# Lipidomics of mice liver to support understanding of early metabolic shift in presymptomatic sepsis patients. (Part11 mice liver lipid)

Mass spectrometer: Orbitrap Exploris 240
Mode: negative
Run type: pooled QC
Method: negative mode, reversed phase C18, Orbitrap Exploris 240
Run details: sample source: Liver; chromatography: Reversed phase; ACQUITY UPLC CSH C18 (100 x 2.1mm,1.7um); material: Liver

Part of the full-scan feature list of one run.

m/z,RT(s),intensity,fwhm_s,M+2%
862.488,652,1.8e5,13,-
743.139,653,1.3e6,11,54
940.484,653,5.2e5,12,-
801.126,653,4.3e5,9,52
1007.153,653,1.8e5,14,74
256.955,654,1.0e6,41,-
872.497,654,8.5e5,13,-
1131.132,654,5.9e5,10,-
299.002,654,4.6e5,33,-
800.497,654,2.7e5,13,40
494.245,654,1.7e5,24,-
810.526,654,1.5e6,12,14
210.950,654,1.1e6,44,-
1132.134,654,6.8e5,10,73
221.025,654,5.8e5,34,-
878.513,654,4.4e5,13,-
880.606,654,3.2e5,12,-
840.506,654,2.2e5,11,-
1199.120,654,2.2e5,11,108
935.111,654,1.9e5,13,-
953.122,655,1.2e6,13,85
924.594,655,3.4e5,14,19
941.488,655,2.7e5,11,-
936.112,655,2.0e5,14,-
827.512,655,1.8e5,11,-
1002.454,655,1.8e5,13,-
493.242,656,6.3e5,22,-
873.500,656,4.1e5,12,-
1008.471,656,2.3e5,11,-
826.501,656,1.7e5,12,-
1249.103,656,1.7e5,13,37
346.018,656,3.1e5,19,-
986.564,656,1.8e5,13,23
1071.167,658,1.5e6,10,91
1139.154,658,5.4e5,14,103
750.544,658,4.9e5,12,13
1063.137,658,4.4e5,25,52
1061.138,658,3.5e5,26,-
1088.158,658,3.5e5,28,91
769.558,659,2.2e5,14,-
252.997,659,1.7e5,26,-
341.049,660,3.3e5,149,-
774.544,661,7.5e5,11,-
1113.137,661,2.1e5,21,-
790.596,665,1.8e5,17,-
984.206,665,1.7e5,12,56
1187.136,668,4.0e5,24,103
1198.030,670,2.5e5,13,70
804.553,671,2.6e5,11,15
1196.032,671,1.8e5,11,-
868.607,673,2.9e5,13,20
1071.168,679,6.6e5,11,100
981.151,681,3.5e5,11,-
988.047,681,1.1e6,11,57
986.049,681,9.6e5,11,-
996.077,681,6.5e5,11,104
978.019,681,3.3e5,11,60
1006.105,681,2.5e5,5,51
976.019,681,1.9e5,11,-
1010.129,681,1.8e5,12,108
977.153,683,1.8e6,11,71
949.158,683,4.4e5,12,76
1051.190,683,1.8e5,12,-
861.184,684,3.5e5,11,71
815.178,685,3.1e5,11,64
249.978,688,3.3e5,3,-
205.840,688,3.1e5,5,-
207.837,688,2.9e5,30,-
235.926,688,2.9e5,3,-
215.868,688,2.8e5,3,-
221.842,688,2.5e5,108,-
225.897,688,2.1e5,3,-
239.949,688,2.0e5,3,-
217.866,688,1.8e5,3,-
229.921,688,1.7e5,4,-
895.154,693,1.7e5,13,-
780.555,694,3.7e5,15,-
893.155,695,2.1e5,12,-
1072.169,699,1.7e5,24,-
1063.137,699,2.2e5,15,54
1139.153,699,1.9e5,25,92
844.607,700,4.4e5,14,16
1061.139,700,1.8e5,20,-
1113.136,700,1.7e5,15,-
219.845,702,3.8e5,108,-
792.554,703,4.2e5,11,17
768.554,705,1.0e6,12,-
1188.136,705,2.2e5,17,63
1025.162,706,1.8e6,18,97
953.121,707,3.1e5,19,82
1187.136,707,2.1e5,17,-
1071.168,709,1.8e5,24,-
1073.167,709,1.7e5,23,-
1231.193,713,2.3e5,13,94
1116.212,713,2.2e5,13,70
1115.212,713,1.9e5,13,-
882.622,713,1.7e5,14,-
750.544,715,6.9e5,13,13
1059.223,717,2.4e5,14,46
1093.202,717,1.7e5,13,-
